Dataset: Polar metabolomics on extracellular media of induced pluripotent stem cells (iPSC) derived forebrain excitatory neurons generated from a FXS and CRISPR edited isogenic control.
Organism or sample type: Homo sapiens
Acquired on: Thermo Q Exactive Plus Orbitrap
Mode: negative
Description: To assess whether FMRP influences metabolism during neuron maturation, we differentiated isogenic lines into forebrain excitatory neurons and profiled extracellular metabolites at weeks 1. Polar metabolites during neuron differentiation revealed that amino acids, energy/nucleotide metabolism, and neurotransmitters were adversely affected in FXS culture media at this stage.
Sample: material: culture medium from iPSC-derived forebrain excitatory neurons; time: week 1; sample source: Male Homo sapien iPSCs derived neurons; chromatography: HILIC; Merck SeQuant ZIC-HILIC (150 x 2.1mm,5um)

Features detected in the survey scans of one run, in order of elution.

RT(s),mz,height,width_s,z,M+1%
953,94.037,3.9e4,57,-,-
953,163.039,3.7e4,28,-,-
953,119.035,3.7e4,6,-,-
955,164.939,3.5e4,17,-,-
960,76.003,5.4e4,23,-,-
960,164.065,3.8e4,23,-,-
960,84.027,3.1e4,13,-,-
962,117.020,1.4e5,10,-,-
962,187.073,4.7e4,7,-,-
962,182.056,4.5e4,25,-,-
962,108.032,4.4e4,25,-,-
962,176.065,4.3e4,7,-,-
962,144.019,4.2e4,16,-,-
962,207.088,4.0e4,19,-,-
962,172.070,3.9e4,26,-,-
962,121.059,3.7e4,20,-,-
962,160.070,3.5e4,9,-,-
962,164.057,3.4e4,12,-,-
962,180.041,3.3e4,15,-,-
962,224.057,3.1e4,4,-,-
962,139.014,3.1e4,22,-,-
962,120.971,3.1e4,16,-,-
963,115.014,6.7e4,13,-,-
963,97.003,5.4e4,20,-,-
963,153.066,4.7e4,19,-,-
963,119.035,4.2e4,13,-,-
963,112.003,3.9e4,6,-,-
963,134.054,3.5e4,6,-,-
963,165.030,3.1e4,6,-,-
963,248.079,3.0e4,6,-,-
968,159.893,4.2e4,33,-,-
968,116.932,4.2e4,12,-,-
968,196.910,3.5e4,35,-,-
968,156.066,3.2e4,22,-,-
971,146.965,2.2e5,89,-,-
971,117.020,1.0e5,9,-,-
971,116.924,4.0e4,23,-,-
971,163.050,4.0e4,6,-,-
971,194.057,3.5e4,9,-,-
971,71.012,3.5e4,10,-,-
971,137.054,3.5e4,6,-,-
972,103.039,4.1e4,148,-,-
972,168.049,3.2e4,6,-,-
972,75.993,3.0e4,52,-,-
975,76.990,3.7e4,28,-,-
975,185.118,3.1e4,32,-,-
975,164.895,3.0e4,9,-,-
976,119.043,3.9e4,22,-,-
976,156.041,3.5e4,9,-,-
978,175.025,3.5e4,7,-,-
979,197.083,3.7e4,22,-,-
979,116.931,3.4e4,7,-,-
981,117.020,1.5e5,9,-,-
981,185.046,7.7e4,9,-,-
981,220.084,5.8e4,7,-,-
981,115.014,4.9e4,9,-,-
981,132.030,4.5e4,7,-,-
981,227.068,4.4e4,10,-,-
981,119.035,4.3e4,9,-,-
981,231.100,4.2e4,7,-,-
981,201.089,4.0e4,7,-,-
981,206.068,4.0e4,12,-,-
981,124.014,4.0e4,6,-,-
981,186.041,3.9e4,10,-,-
981,160.070,3.6e4,16,-,-
981,149.082,3.0e4,9,-,-
982,174.041,4.5e4,10,-,-
982,186.067,4.3e4,10,-,-
982,180.041,4.0e4,17,-,-
982,218.104,3.9e4,9,-,-
982,174.030,3.4e4,10,-,-
987,199.133,3.2e4,6,-,-
